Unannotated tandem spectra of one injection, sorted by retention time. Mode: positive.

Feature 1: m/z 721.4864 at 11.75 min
strong (>30%): 721.4860 469.2756 493.2756 397.2731
medium (5-30%): 467.2596 285.2422 495.2960 309.2415 211.2055
weak (<5%): 97.0279 447.2950 123.1170 185.0414 113.1382 91.0387 127.0386 110.0076 523.5820 273.3343 293.1145 297.3201 82.9902

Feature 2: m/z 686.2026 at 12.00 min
strong (>30%): 361.0253 359.0272 360.0277 239.0943 91.0569 167.0551 357.0668
medium (5-30%): 355.0687 225.0425 299.0613 241.0913 356.0698 240.0950 301.0583 431.0849 420.9916 149.0443 285.0077 227.0386 221.0833 226.0428 114.0729 300.0622 223.0623 303.0182 227.0235 169.0514 375.0789

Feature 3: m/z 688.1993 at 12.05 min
strong (>30%): 361.0254 362.0255 91.0569 363.0226 360.0276 239.0943
medium (5-30%): 359.0261 357.0666 241.0915 167.0549 301.0590 225.0423 358.0675 227.0386 240.0947 359.0651 169.0513 226.0429 431.0850 355.0691 149.0446 356.0688 299.0609 168.0551 287.0077 433.0836 300.0623 422.9905

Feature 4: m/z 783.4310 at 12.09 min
strong (>30%): 555.2190 783.4268
medium (5-30%): 556.2223 270.9849 273.1794 329.0264

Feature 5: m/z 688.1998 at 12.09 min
strong (>30%): 361.0251 363.0229 362.0249 360.0276 91.0568 357.0668
medium (5-30%): 359.0264 167.0549 239.0942 241.0911 301.0587 225.0431 240.0945 227.0398 359.0649 169.0513 355.0706 358.0650 356.0688 287.0079 93.0537 226.0425 300.0608 149.0445 431.0841 221.0841 299.0599 422.9888

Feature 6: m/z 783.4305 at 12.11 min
strong (>30%): 555.2193 783.4271
medium (5-30%): 556.2225 270.9850 273.1795 329.0261

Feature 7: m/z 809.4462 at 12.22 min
strong (>30%): 555.2186 809.4416 581.2345
medium (5-30%): 270.9847 329.0266 299.1931 273.1804

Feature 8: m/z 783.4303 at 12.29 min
strong (>30%): 555.2192 783.4272
medium (5-30%): 556.2225 270.9851 273.1794
weak (<5%): 329.0267 557.2204

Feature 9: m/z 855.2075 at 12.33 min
strong (>30%): 855.2032 629.4151
medium (5-30%): 371.2194 297.1799 333.2424 355.2224 116.9678 417.7473 337.7549 195.2241 237.7684 264.1301 673.6921 353.2102 154.1171 264.9868
weak (<5%): 70.0379

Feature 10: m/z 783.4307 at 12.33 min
strong (>30%): 555.2192 783.4272
medium (5-30%): 556.2225 270.9851 273.1794 329.0265

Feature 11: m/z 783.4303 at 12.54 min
strong (>30%): 555.2188 783.4266
medium (5-30%): 556.2225 270.9850 273.1795 329.0271

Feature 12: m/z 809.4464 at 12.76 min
strong (>30%): 555.2186 581.2344 809.4412
medium (5-30%): 270.9855 299.1940 273.1786 329.0248
weak (<5%): 288.9970

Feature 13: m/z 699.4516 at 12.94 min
strong (>30%): 699.4494
weak (<5%): 698.9854

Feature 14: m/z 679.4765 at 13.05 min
strong (>30%): 539.3171 538.3132 468.2359 469.2387
medium (5-30%): 398.1593 609.3857 537.3026 467.2318 399.1619 608.3917 71.0854
weak (<5%): 253.8736

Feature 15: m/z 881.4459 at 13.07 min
strong (>30%): 603.2186 605.2340 881.4421
medium (5-30%): 270.9849 323.1943 329.0267 321.1783 604.2264 288.9960
weak (<5%): 606.2288

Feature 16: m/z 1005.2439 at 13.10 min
strong (>30%): 1005.2404
medium (5-30%): 827.2976 69.8897 75.1029 55.9108 320.0970 740.4254 364.4070 206.8997 594.0891 247.7381 149.9417
weak (<5%): 69.0857

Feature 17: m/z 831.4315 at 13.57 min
strong (>30%): 555.2186 831.4258 603.2188
medium (5-30%): 270.9849 321.1788 329.0259 273.1786
weak (<5%): 556.2159

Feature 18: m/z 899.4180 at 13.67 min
strong (>30%): 831.4266 555.2176 603.2186
medium (5-30%): 270.9853 345.0215 273.1787
weak (<5%): 94.9600 93.0164 535.7575 480.8147 888.3359 853.3563 788.9469 104.0642 131.0454 67.9349 96.8916

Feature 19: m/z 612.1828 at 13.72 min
strong (>30%): 357.0662 355.0685 239.0941 91.0568 299.0606 356.0692 167.0548 301.0580
medium (5-30%): 241.0909 285.0082 420.9918 375.0770 240.0946 300.0607 287.0094 303.0188 373.0781 305.0179 221.0833 286.0090 270.9744 149.0441 346.9731 417.0312 304.0193 169.0518 114.0728 268.9767

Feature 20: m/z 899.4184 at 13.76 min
strong (>30%): 831.4246 555.2190 603.2191
medium (5-30%): 270.9847 738.5132 273.1779 237.0095 369.1035 382.0234 441.1526 124.9419 101.1017 84.0055 97.9019 678.5795 346.0705 602.0014 102.0673 301.0834 300.3559

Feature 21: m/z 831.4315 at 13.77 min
strong (>30%): 555.2186 603.2188 831.4265 299.0606 355.0687 556.2221
medium (5-30%): 239.0943 359.0270 604.2221 270.9853 167.0547 329.0268 321.1796 225.0425 273.1798 285.0085 373.0795 91.0569 344.9757 415.0350 303.0179
weak (<5%): 221.0841 149.0444 418.9933 288.9973 268.9777 227.0213

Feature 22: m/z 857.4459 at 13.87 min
strong (>30%): 555.2188 857.4415
medium (5-30%): 629.2329 347.1946 270.9847 329.0257
weak (<5%): 273.1806

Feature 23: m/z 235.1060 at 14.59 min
strong (>30%): 235.1050 151.0385
medium (5-30%): 111.0531 179.1060
weak (<5%): 217.1210 217.0845 175.1111 147.0795 175.0741 189.0899 207.0530 203.0697 189.1265 161.0950 161.1317 211.9264 151.0746 161.0587 193.1223 207.1735

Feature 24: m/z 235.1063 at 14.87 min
strong (>30%): 235.1064 151.0384
medium (5-30%): 111.0531 179.1057
weak (<5%): 217.1216 189.1274 217.0859 189.0910 175.1121 175.0754 207.0544 161.0964 188.9605 193.0859 217.1587 147.0805 151.0749 177.0912 157.1015 207.1015 161.0602

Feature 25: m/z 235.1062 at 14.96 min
strong (>30%): 235.1058 151.0385
medium (5-30%): 111.0531
weak (<5%): 217.1214 179.1057 175.0754 189.0908 217.0855 175.1114 189.1273 207.0542 115.0361 207.1374 161.0955 206.9700 207.1005 188.9602 193.0856 151.0745 198.9893 193.1214 179.0700 147.0806

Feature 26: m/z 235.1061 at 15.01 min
strong (>30%): 235.1047 151.0385
medium (5-30%): 111.0531
weak (<5%): 217.1213 179.1057 175.1114 175.0748 189.1263 189.0894 161.0963 217.0848 151.0741 207.1000 193.1214 193.0845 133.1001

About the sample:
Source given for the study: environmental samples
Instrument: LTQ Orbitrap Elite
Preparation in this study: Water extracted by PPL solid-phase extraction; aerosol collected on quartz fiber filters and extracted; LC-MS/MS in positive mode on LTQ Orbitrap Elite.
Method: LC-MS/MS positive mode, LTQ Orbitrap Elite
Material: seawater or river water
Latitude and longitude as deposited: 32.63 N, 117.14 W
Extract: PPL solid-phase extraction
Setting: surf zone
Study: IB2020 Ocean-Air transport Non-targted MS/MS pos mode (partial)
